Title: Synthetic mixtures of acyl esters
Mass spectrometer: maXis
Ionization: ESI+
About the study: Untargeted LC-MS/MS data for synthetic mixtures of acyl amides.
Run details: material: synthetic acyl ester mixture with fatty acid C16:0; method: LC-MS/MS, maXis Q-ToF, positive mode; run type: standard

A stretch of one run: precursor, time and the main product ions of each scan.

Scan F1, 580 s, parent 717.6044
717.601 : 100
715.590 : 53
461.357 : 14
462.364 : 9
561.478 : 8
534.452 : 6
533.454 : 6
519.444 : 5
562.476 : 5

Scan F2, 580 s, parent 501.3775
501.375 : 100
305.159 : 6

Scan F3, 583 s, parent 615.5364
615.535 : 100
359.293 : 15
360.301 : 6
358.308 : 6
345.281 : 3

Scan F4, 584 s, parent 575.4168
575.417 : 100
573.392 : 5
324.330 : 4
573.310 : 3

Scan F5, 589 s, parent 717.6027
717.600 : 100
519.436 : 10
561.487 : 9
461.364 : 8
533.451 : 8
715.579 : 8
534.460 : 5
520.437 : 3
562.488 : 3

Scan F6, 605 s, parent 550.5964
550.598 : 100
547.414 : 5
547.318 : 4

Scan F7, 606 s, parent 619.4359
619.438 : 100
616.564 : 10
540.007 : 9
617.559 : 9
319.201 : 8
617.455 : 4

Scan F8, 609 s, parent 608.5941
352.357 : 100
353.359 : 27
605.422 : 16
605.534 : 15
606.420 : 8
354.360 : 5
606.546 : 3
257.244 : 2

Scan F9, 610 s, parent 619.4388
619.436 : 100
616.564 : 11
477.986 : 8
319.202 : 7
366.372 : 6
617.423 : 5
617.558 : 5
540.002 : 4

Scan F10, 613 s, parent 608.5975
352.358 : 100
605.538 : 33
605.421 : 27
606.425 : 20
353.358 : 20
606.541 : 9
310.307 : 6

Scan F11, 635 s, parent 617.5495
617.550 : 100
361.306 : 10
319.200 : 6
362.306 : 5
615.439 : 5

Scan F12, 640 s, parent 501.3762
501.376 : 100
195.097 : 5
